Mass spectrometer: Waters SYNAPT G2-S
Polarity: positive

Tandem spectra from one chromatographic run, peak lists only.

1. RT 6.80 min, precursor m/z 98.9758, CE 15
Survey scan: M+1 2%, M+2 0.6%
mz | 50.3932 | 61.1697 | 66.9334
Int. | 100 | 25 | 37

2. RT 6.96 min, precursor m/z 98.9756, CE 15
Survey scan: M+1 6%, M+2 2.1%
mz | 53.4801 | 58.9395 | 59.3861 | 67.0876 | 80.5545 | 83.3548
Int. | 61 | 81 | 25 | 100 | 37 | 84

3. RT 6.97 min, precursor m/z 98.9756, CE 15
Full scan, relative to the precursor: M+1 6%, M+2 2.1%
mz | 92.9785
Int. | 100

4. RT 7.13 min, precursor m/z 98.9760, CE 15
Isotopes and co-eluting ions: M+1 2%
mz | 50.7102 | 51.2644 | 56.5633 | 59.5363 | 63.1044 | 64.0018 | 70.8805 | 82.1629 | 86.8164 | 87.5286 | 89.6287 | 91.2980 | 94.5940
Int. | 41 | 26 | 40 | 24 | 24 | 100 | 28 | 33 | 60 | 29 | 55 | 29 | 62

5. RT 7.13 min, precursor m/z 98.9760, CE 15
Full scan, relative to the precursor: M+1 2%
mz | 62.8650
Int. | 100

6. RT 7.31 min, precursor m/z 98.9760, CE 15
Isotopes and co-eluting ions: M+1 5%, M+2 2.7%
mz | 55.6337 | 83.0301 | 85.1445 | 86.9036 | 89.7157 | 93.8674
Int. | 24 | 20 | 48 | 25 | 100 | 39

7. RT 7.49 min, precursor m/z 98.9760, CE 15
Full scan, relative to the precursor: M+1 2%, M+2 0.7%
mz | 52.0812 | 58.0457 | 87.0806 | 93.9434
Int. | 70 | 100 | 63 | 52

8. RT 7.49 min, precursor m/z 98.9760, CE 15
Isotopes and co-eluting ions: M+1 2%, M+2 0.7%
mz | 57.4362
Int. | 100

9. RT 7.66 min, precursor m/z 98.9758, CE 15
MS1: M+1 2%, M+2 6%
mz | 58.0257 | 65.9297 | 92.0598
Int. | 100 | 82 | 74

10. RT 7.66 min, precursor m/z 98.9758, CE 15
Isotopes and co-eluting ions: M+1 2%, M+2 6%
mz | 59.6241 | 67.2173
Int. | 100 | 98

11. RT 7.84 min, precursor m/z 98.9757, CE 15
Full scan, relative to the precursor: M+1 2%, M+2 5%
mz | 68.9749 | 70.9189 | 72.9431 | 76.0509 | 76.9708 | 78.0758 | 85.0559 | 92.0053
Int. | 26 | 25 | 39 | 18 | 27 | 48 | 100 | 24

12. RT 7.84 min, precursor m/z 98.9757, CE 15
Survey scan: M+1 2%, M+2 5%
mz | 55.2788 | 69.1901 | 79.1511 | 86.9938 | 90.4853
Int. | 81 | 34 | 45 | 42 | 100

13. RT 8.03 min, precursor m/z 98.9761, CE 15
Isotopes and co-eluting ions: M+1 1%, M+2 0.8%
mz | 56.9025 | 57.9442 | 68.0126 | 69.0693 | 78.9399 | 82.0199 | 91.9676 | 93.8869
Int. | 89 | 61 | 30 | 30 | 49 | 100 | 70 | 81

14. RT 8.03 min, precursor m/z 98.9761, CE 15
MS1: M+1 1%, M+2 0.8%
mz | 55.5073 | 58.3025 | 70.2156 | 70.2998 | 91.3273
Int. | 32 | 50 | 68 | 100 | 64

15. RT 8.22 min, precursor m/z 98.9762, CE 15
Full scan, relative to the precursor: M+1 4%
mz | 57.9708 | 57.9908 | 61.0714 | 64.0663 | 66.9624 | 69.9778 | 73.9687 | 90.1144 | 91.1052
Int. | 34 | 45 | 59 | 50 | 34 | 100 | 34 | 68 | 100

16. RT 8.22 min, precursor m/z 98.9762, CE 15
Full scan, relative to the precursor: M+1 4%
mz | 50.6924 | 51.5181
Int. | 100 | 81

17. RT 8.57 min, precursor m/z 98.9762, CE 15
mz | 52.1035 | 54.5593 | 57.9463 | 59.1626 | 64.4531 | 65.0154 | 87.9607 | 93.1598 | 95.3514
Int. | 83 | 59 | 46 | 29 | 24 | 35 | 100 | 54 | 36

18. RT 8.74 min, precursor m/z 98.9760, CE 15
mz | 50.0645 | 53.0274 | 54.8991 | 57.0255 | 57.9542 | 59.0227 | 65.9132 | 67.0773 | 68.0636 | 69.0862 | 75.0145 | 78.9596 | 80.9385 | 81.0794 | 81.9823 | 82.0909 | 94.8934 | 97.0172
Int. | 36 | 53 | 50 | 72 | 37 | 100 | 57 | 33 | 57 | 25 | 43 | 74 | 32 | 73 | 28 | 32 | 73 | 40

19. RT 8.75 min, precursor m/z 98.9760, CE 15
mz | 53.0591 | 57.1845 | 58.4441 | 59.1718 | 60.6317 | 64.5914 | 65.8488 | 68.1155 | 68.4775 | 69.1774 | 71.9950 | 75.1812 | 81.3703
Int. | 40 | 100 | 29 | 29 | 26 | 24 | 21 | 26 | 28 | 40 | 27 | 42 | 21

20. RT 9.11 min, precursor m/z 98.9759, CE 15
mz | 52.4510 | 55.5690 | 59.2935 | 62.3384 | 71.0622 | 73.2051 | 73.8201 | 80.9359
Int. | 21 | 41 | 10 | 24 | 16 | 46 | 100 | 82

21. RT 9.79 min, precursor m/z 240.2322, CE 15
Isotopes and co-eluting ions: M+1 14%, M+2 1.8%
mz | 51.0142 | 70.9645 | 98.9746 | 108.0853 | 115.1392 | 123.0638 | 130.8331 | 147.8171 | 155.0801 | 162.0384 | 162.9732 | 164.9855 | 166.0877 | 197.1080 | 231.1257
Int. | 28 | 100 | 66 | 27 | 15 | 17 | 15 | 14 | 22 | 18 | 17 | 40 | 21 | 43 | 16

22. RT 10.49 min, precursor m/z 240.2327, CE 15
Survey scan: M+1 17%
mz | 81.0702 | 95.0851 | 100.0753 | 156.0043 | 180.9635 | 240.2351
Int. | 41 | 34 | 21 | 41 | 28 | 100

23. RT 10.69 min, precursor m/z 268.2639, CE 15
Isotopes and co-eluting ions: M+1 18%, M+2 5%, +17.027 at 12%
mz | 79.0545 | 123.1188 | 151.9929 | 152.0344 | 152.0925 | 191.8753 | 197.1118 | 211.1870 | 213.1035 | 227.1320 | 230.1289 | 230.8463
Int. | 27 | 56 | 20 | 41 | 28 | 48 | 21 | 32 | 30 | 27 | 24 | 100

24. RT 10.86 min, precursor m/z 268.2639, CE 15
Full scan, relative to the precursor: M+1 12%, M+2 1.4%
mz | 89.0273 | 109.8768 | 110.0953 | 113.0890 | 129.8551 | 240.9216 | 257.1478 | 265.7647 | 268.2644
Int. | 28 | 33 | 35 | 36 | 21 | 26 | 10 | 17 | 100

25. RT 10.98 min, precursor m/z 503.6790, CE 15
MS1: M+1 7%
mz | 61.0471 | 76.0077 | 104.0060 | 104.9682 | 136.0617 | 151.1801 | 174.1555 | 179.8248 | 206.0944 | 215.0793 | 221.0863 | 235.7540 | 261.1270 | 296.6993 | 336.6853 | 404.0424 | 440.1131 | 498.7128
Int. | 39 | 35 | 36 | 35 | 100 | 42 | 39 | 70 | 98 | 47 | 62 | 38 | 92 | 37 | 47 | 37 | 37 | 40

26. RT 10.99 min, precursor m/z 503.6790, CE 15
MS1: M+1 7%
mz | 69.0712 | 136.0629 | 142.0901 | 151.1535 | 175.9890 | 243.1230 | 250.8754 | 261.1222 | 261.1316 | 261.7626 | 282.9084 | 358.2622 | 373.9160 | 377.2628 | 428.0382 | 445.0284 | 446.3124 | 495.0471
Int. | 27 | 94 | 30 | 38 | 31 | 31 | 37 | 38 | 100 | 35 | 50 | 25 | 29 | 26 | 66 | 27 | 28 | 32

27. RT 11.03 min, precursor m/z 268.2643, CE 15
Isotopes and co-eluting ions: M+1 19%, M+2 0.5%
mz | 55.9385 | 60.9688 | 91.0534 | 93.9166 | 94.8739 | 96.9548 | 111.8450 | 117.9603 | 119.8802 | 133.1750 | 138.0576 | 179.1715 | 180.0766 | 217.0879 | 237.9808 | 249.7557 | 252.9304 | 268.2638
Int. | 49 | 83 | 48 | 75 | 95 | 48 | 48 | 98 | 72 | 46 | 71 | 46 | 48 | 54 | 51 | 63 | 69 | 100

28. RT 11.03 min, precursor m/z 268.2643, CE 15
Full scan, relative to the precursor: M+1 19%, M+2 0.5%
mz | 98.9839 | 129.0517 | 133.1028 | 154.0819 | 183.1149 | 189.2172 | 203.9168 | 210.1895 | 219.2796 | 219.8305 | 225.7793 | 235.0875 | 240.1292 | 268.2618
Int. | 26 | 14 | 19 | 23 | 21 | 42 | 12 | 23 | 15 | 28 | 12 | 12 | 48 | 100

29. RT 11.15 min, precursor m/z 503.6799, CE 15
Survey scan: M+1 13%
mz | 88.0229 | 91.1217 | 102.9910 | 103.8533 | 136.0620 | 137.0655 | 159.0577 | 261.1291 | 262.0742 | 279.7778 | 301.7267 | 303.2888 | 376.1624 | 394.1852 | 411.3168 | 481.1178 | 483.0271 | 489.3017
Int. | 19 | 16 | 19 | 15 | 62 | 14 | 21 | 100 | 14 | 13 | 13 | 13 | 19 | 13 | 19 | 15 | 13 | 13

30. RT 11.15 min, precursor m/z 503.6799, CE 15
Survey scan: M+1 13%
mz | 88.0210 | 99.0558 | 130.0319 | 134.1143 | 136.0604 | 159.0614 | 170.0916 | 183.1082 | 192.0432 | 261.1270 | 261.1350 | 263.1187 | 309.9354 | 364.0004 | 376.3269 | 491.9867 | 494.1837 | 496.4420
Int. | 15 | 14 | 12 | 23 | 52 | 26 | 12 | 13 | 23 | 100 | 26 | 50 | 18 | 16 | 13 | 19 | 25 | 17

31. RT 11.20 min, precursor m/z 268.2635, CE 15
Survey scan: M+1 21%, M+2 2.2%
mz | 77.0888 | 84.9409 | 94.9225 | 96.8875 | 107.0239 | 116.9785 | 173.0601 | 178.9288 | 181.8289 | 186.0996 | 208.0699 | 209.8735 | 213.8230 | 227.1143 | 236.1638 | 245.7422 | 253.2838 | 257.1126
Int. | 49 | 53 | 70 | 53 | 59 | 86 | 52 | 100 | 52 | 58 | 51 | 63 | 63 | 53 | 90 | 73 | 62 | 57

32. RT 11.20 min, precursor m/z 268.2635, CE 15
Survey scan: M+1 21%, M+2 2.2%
mz | 91.9794 | 105.8795 | 184.0845 | 240.2321 | 244.9908 | 252.0937 | 254.0937 | 268.2651
Int. | 27 | 20 | 18 | 69 | 14 | 44 | 46 | 100

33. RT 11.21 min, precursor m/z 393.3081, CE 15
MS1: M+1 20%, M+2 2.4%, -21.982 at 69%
mz | 119.0847 | 127.0920 | 193.1713 | 197.1780 | 210.1112 | 268.2574 | 290.2456 | 297.0939 | 315.1589 | 317.2271 | 319.1148 | 335.3000 | 335.3068 | 337.3025 | 343.9013 | 354.0889 | 378.7398 | 393.3127
Int. | 31 | 31 | 16 | 43 | 17 | 30 | 15 | 21 | 26 | 27 | 23 | 46 | 68 | 40 | 44 | 17 | 21 | 100

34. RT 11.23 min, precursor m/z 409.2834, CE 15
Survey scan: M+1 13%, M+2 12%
mz | 61.9043 | 211.8555 | 253.7709 | 257.1658 | 268.2617 | 268.2713 | 274.0950 | 274.2168 | 318.2406 | 326.1895 | 350.1306 | 355.1469 | 371.1650 | 372.2774 | 389.2758 | 409.2878
Int. | 58 | 84 | 84 | 50 | 40 | 63 | 100 | 58 | 66 | 82 | 61 | 55 | 66 | 50 | 61 | 100

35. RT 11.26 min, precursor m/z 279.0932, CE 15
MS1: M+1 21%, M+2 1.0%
mz | 108.0908 | 123.0955 | 154.0801 | 156.9036 | 158.9387 | 171.0393 | 173.0521 | 173.1035 | 183.0354 | 185.1300 | 201.0468 | 202.0458 | 202.0517 | 202.7616 | 226.1097 | 226.1264 | 263.1059 | 279.0963
Int. | 6 | 18 | 7 | 4 | 12 | 4 | 16 | 5 | 4 | 8 | 100 | 6 | 6 | 5 | 5 | 5 | 7 | 80

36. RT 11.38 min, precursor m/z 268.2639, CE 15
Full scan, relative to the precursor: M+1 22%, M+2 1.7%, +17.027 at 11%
mz | 97.1014 | 101.9655 | 102.0211 | 105.0345 | 108.9613 | 128.9561 | 164.9321 | 178.9112 | 183.0914 | 186.0995 | 186.9642 | 226.7674 | 228.0014 | 240.2284 | 250.1404 | 251.1369 | 268.2637
Int. | 28 | 44 | 22 | 100 | 32 | 57 | 56 | 29 | 31 | 37 | 68 | 29 | 21 | 68 | 56 | 21 | 61

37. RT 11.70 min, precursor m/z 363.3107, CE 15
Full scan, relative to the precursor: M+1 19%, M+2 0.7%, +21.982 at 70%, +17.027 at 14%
mz | 79.9466 | 120.1136 | 130.0766 | 136.9324 | 198.1297 | 240.2358 | 252.2773 | 292.2226 | 300.9678 | 301.2876 | 307.2733 | 318.0475 | 324.3601 | 349.1798 | 359.8556
Int. | 49 | 18 | 22 | 25 | 19 | 100 | 21 | 41 | 58 | 26 | 40 | 24 | 24 | 34 | 20

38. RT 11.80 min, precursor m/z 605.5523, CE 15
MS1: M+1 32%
mz | 70.9686 | 81.0730 | 93.0691 | 135.1190 | 153.1426 | 154.9176 | 177.9011 | 240.9525 | 264.2648 | 285.6929 | 335.6557 | 338.8693 | 356.3966 | 358.1689 | 373.1469 | 475.1824 | 551.3305 | 605.5529
Int. | 11 | 8 | 10 | 9 | 17 | 10 | 9 | 12 | 25 | 25 | 9 | 12 | 10 | 10 | 16 | 11 | 11 | 100

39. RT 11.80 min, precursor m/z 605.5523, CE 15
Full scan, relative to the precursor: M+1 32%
mz | 81.0686 | 109.1007 | 141.9027 | 200.2396 | 259.8243 | 264.2631 | 264.2698 | 265.2730 | 329.1634 | 363.8614 | 377.3254 | 417.9252 | 432.7893 | 436.6590 | 472.3872 | 502.1817 | 568.0443 | 605.5588
Int. | 16 | 15 | 17 | 17 | 24 | 25 | 47 | 14 | 24 | 16 | 25 | 17 | 15 | 17 | 17 | 23 | 18 | 100

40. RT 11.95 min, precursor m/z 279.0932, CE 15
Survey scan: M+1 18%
mz | 69.9923 | 95.0060 | 128.0634 | 129.0693 | 146.8474 | 171.0364 | 181.0248 | 183.0350 | 183.1939 | 196.0845 | 199.0310 | 201.0470 | 202.0467 | 202.0511 | 245.1850 | 251.7683 | 253.0970 | 279.0970
Int. | 18 | 14 | 7 | 13 | 7 | 11 | 8 | 7 | 14 | 12 | 8 | 100 | 8 | 15 | 17 | 9 | 7 | 81

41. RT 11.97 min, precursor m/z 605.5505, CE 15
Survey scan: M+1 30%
mz | 84.0695 | 136.0874 | 150.9659 | 156.9707 | 187.0319 | 252.1614 | 264.2706 | 281.0131 | 303.3098 | 320.7068 | 415.9750 | 484.1887 | 521.5283 | 554.7826 | 559.1762 | 593.4274 | 605.5433 | 605.5573
Int. | 13 | 14 | 14 | 21 | 13 | 18 | 45 | 12 | 12 | 13 | 19 | 13 | 13 | 33 | 16 | 18 | 56 | 100

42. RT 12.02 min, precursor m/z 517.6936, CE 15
mz | 56.9532 | 74.8953 | 95.9440 | 98.0634 | 136.0638 | 167.1467 | 173.0768 | 238.2925 | 261.1240 | 261.1310 | 293.7093 | 298.6870 | 319.3240 | 343.3543 | 389.1091 | 428.0364 | 441.3414 | 472.2987
Int. | 41 | 43 | 61 | 36 | 100 | 35 | 35 | 29 | 45 | 83 | 33 | 40 | 32 | 42 | 29 | 45 | 32 | 34

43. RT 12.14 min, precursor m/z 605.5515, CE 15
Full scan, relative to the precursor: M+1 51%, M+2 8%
mz | 79.1143 | 120.9690 | 121.0982 | 138.0438 | 149.1312 | 180.1354 | 236.1941 | 264.2719 | 266.2781 | 303.7576 | 402.2381 | 446.1146 | 448.3810 | 449.9632 | 517.9564 | 546.7950 | 586.8225 | 605.5502
Int. | 10 | 8 | 8 | 15 | 8 | 12 | 9 | 32 | 12 | 17 | 9 | 9 | 11 | 8 | 23 | 8 | 9 | 100

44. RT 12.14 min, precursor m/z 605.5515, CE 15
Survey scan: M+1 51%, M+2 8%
mz | 104.0273 | 151.0757 | 198.1688 | 207.0974 | 251.0246 | 264.2675 | 264.2733 | 265.2758 | 320.0333 | 384.3488 | 459.1489 | 489.1950 | 501.0599 | 502.4503 | 522.9633 | 529.8674 | 556.1819 | 605.5504
Int. | 14 | 9 | 6 | 6 | 7 | 49 | 14 | 6 | 5 | 12 | 5 | 8 | 9 | 5 | 7 | 5 | 8 | 100

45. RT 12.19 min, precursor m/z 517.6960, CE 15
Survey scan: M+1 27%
mz | 92.8976 | 110.0655 | 116.1046 | 119.1225 | 136.0626 | 261.1252 | 262.1295 | 266.2845 | 297.7310 | 345.9576 | 361.1982 | 382.1064 | 428.0395 | 456.0867 | 461.1613 | 461.3984 | 478.3824 | 481.3030
Int. | 34 | 70 | 40 | 40 | 73 | 100 | 45 | 40 | 36 | 48 | 40 | 35 | 32 | 32 | 32 | 34 | 37 | 37

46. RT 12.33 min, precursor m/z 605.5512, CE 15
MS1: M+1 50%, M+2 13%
mz | 67.0537 | 81.0699 | 95.0837 | 98.0035 | 123.1180 | 135.0801 | 164.1136 | 264.2714 | 265.2762 | 283.2867 | 296.1609 | 331.1621 | 340.3532 | 340.3612 | 348.7179 | 375.2719 | 485.3099 | 605.5535
Int. | 10 | 10 | 10 | 6 | 5 | 4 | 4 | 16 | 13 | 6 | 6 | 8 | 11 | 3 | 4 | 4 | 5 | 100

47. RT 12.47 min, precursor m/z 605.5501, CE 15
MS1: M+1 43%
mz | 55.9844 | 79.0521 | 125.8473 | 232.9960 | 264.2664 | 264.2737 | 265.2564 | 266.2805 | 284.1707 | 372.1672 | 394.4144 | 419.6916 | 472.8292 | 513.2216 | 532.0552 | 600.8300 | 605.5435 | 605.5551
Int. | 7 | 7 | 7 | 6 | 8 | 10 | 6 | 11 | 11 | 7 | 6 | 13 | 7 | 6 | 6 | 6 | 58 | 100

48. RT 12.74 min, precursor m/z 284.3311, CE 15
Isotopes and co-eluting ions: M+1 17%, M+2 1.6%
mz | 63.0112 | 67.9627 | 76.0483 | 82.0523 | 94.9819 | 144.9773 | 150.8660 | 172.8495 | 173.1870 | 177.9388 | 182.2094 | 184.9236 | 185.9397 | 202.1917 | 239.1594 | 243.1845 | 266.2281 | 284.3324
Int. | 8 | 12 | 38 | 9 | 12 | 10 | 8 | 11 | 13 | 14 | 12 | 8 | 9 | 12 | 11 | 10 | 8 | 100

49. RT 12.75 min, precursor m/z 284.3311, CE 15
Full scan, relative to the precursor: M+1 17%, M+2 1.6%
mz | 57.0766 | 104.0497 | 107.0850 | 110.9524 | 155.0864 | 158.0966 | 165.0687 | 184.1682 | 206.8707 | 226.1343 | 228.1113 | 236.7283 | 270.2231 | 271.0964 | 284.3316
Int. | 2 | 7 | 3 | 3 | 4 | 3 | 2 | 3 | 2 | 5 | 5 | 3 | 4 | 3 | 100

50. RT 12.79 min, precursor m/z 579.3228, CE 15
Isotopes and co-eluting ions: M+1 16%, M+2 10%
mz | 73.8890 | 88.0650 | 95.0873 | 166.0855 | 179.9253 | 192.0428 | 205.1017 | 210.0563 | 217.2168 | 243.1129 | 264.0628 | 276.7510 | 341.0959 | 416.0779 | 438.1373 | 473.0578 | 561.1729 | 570.3853
Int. | 9 | 10 | 14 | 11 | 9 | 33 | 10 | 15 | 9 | 13 | 39 | 9 | 100 | 11 | 11 | 10 | 11 | 14

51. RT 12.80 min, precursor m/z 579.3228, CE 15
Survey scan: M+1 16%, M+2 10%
mz | 114.0365 | 123.1132 | 166.0874 | 192.0389 | 192.0452 | 193.0470 | 194.0488 | 198.9263 | 222.0494 | 261.1468 | 264.0649 | 323.0826 | 341.0932 | 343.0926 | 393.3267 | 437.2744 | 552.5320 | 571.6890
Int. | 35 | 24 | 25 | 63 | 98 | 22 | 15 | 34 | 41 | 35 | 69 | 22 | 100 | 16 | 23 | 40 | 17 | 22

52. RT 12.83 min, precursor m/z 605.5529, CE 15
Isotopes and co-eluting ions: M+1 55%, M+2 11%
mz | 67.0531 | 69.0687 | 100.9638 | 109.1000 | 138.8833 | 169.9127 | 181.0400 | 256.8687 | 264.2689 | 265.2577 | 265.2768 | 383.9983 | 387.8995 | 396.3932 | 409.4792 | 419.3006 | 423.2185 | 605.5526
Int. | 9 | 4 | 3 | 3 | 5 | 3 | 5 | 5 | 24 | 5 | 4 | 4 | 4 | 3 | 4 | 3 | 8 | 100

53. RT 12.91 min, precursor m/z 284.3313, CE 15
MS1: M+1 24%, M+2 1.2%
mz | 62.9196 | 86.9245 | 87.8727 | 108.1119 | 136.8308 | 154.8974 | 177.1551 | 184.9577 | 195.1382 | 217.7890 | 217.8562 | 219.1117 | 236.0201 | 244.2278 | 246.0734 | 269.8546 | 274.8121 | 284.3326
Int. | 3 | 2 | 3 | 2 | 2 | 3 | 2 | 3 | 3 | 3 | 3 | 2 | 2 | 3 | 2 | 3 | 2 | 100

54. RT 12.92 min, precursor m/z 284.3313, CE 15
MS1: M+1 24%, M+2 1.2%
mz | 63.0671 | 172.0300 | 182.2181 | 197.9922 | 208.7644 | 223.2387 | 237.1882 | 238.8035 | 240.1856 | 240.2339 | 241.2364 | 251.7799 | 255.8387 | 261.7773 | 284.3341
Int. | 2 | 2 | 2 | 1 | 1 | 2 | 2 | 1 | 1 | 3 | 3 | 1 | 2 | 2 | 100

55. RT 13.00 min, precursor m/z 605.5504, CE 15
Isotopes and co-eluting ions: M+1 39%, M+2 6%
mz | 52.9134 | 87.9074 | 89.0607 | 125.0242 | 153.9943 | 228.9584 | 264.0589 | 264.2698 | 265.2717 | 300.8882 | 333.7209 | 347.1885 | 363.1624 | 394.4197 | 454.0246 | 464.8524 | 505.3004 | 605.5522
Int. | 5 | 4 | 4 | 3 | 7 | 3 | 4 | 18 | 9 | 3 | 8 | 3 | 3 | 4 | 5 | 4 | 3 | 100

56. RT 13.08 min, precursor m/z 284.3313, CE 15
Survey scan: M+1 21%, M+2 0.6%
mz | 64.9873 | 89.9934 | 95.9802 | 101.8626 | 109.1022 | 115.8513 | 135.1430 | 169.8090 | 178.8078 | 210.1514 | 216.7499 | 216.9420 | 221.7850 | 240.0893 | 252.7325 | 258.1756 | 263.8558 | 284.3314
Int. | 4 | 3 | 3 | 3 | 5 | 7 | 4 | 4 | 4 | 3 | 2 | 3 | 4 | 3 | 3 | 5 | 4 | 100

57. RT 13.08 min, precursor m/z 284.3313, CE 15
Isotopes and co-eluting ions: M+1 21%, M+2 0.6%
mz | 91.0555 | 128.0630 | 130.0660 | 149.1338 | 167.1119 | 184.1758 | 193.1204 | 208.1081 | 229.2356 | 230.1280 | 247.2183 | 254.2809 | 258.8691 | 261.7237 | 278.9776 | 279.8622 | 282.0402 | 284.3322
Int. | 2 | 1 | 4 | 2 | 2 | 2 | 2 | 2 | 2 | 1 | 2 | 1 | 1 | 1 | 1 | 1 | 3 | 100

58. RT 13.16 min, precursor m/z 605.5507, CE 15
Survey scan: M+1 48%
mz | 59.9968 | 95.0724 | 95.0844 | 115.9919 | 228.7542 | 264.2684 | 265.2732 | 360.2582 | 363.2696 | 375.2298 | 387.3292 | 396.0598 | 465.2040 | 474.8942 | 507.2549 | 540.7186 | 572.7555 | 605.5512
Int. | 4 | 7 | 5 | 4 | 4 | 30 | 8 | 8 | 7 | 5 | 4 | 4 | 5 | 7 | 6 | 5 | 5 | 100

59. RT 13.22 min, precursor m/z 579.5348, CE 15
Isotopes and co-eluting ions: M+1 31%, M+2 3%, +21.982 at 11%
mz | 95.0873 | 97.1012 | 97.9982 | 102.0907 | 107.9501 | 182.1120 | 216.9688 | 220.1626 | 222.9916 | 264.0622 | 281.9966 | 283.2049 | 342.7201 | 405.4830 | 515.2881 | 530.6824 | 538.4191 | 579.5409
Int. | 14 | 14 | 14 | 16 | 14 | 24 | 16 | 14 | 16 | 35 | 23 | 17 | 16 | 15 | 16 | 20 | 14 | 100

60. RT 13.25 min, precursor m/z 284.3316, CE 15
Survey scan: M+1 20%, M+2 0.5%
mz | 71.9097 | 92.1074 | 106.8856 | 123.9785 | 142.1152 | 150.8781 | 162.0656 | 166.9476 | 169.9036 | 175.1738 | 200.8883 | 212.1985 | 223.9572 | 226.0832 | 235.2477 | 252.0124 | 273.2668 | 284.3310
Int. | 2 | 2 | 2 | 3 | 3 | 3 | 2 | 2 | 3 | 2 | 3 | 3 | 2 | 3 | 2 | 2 | 3 | 100
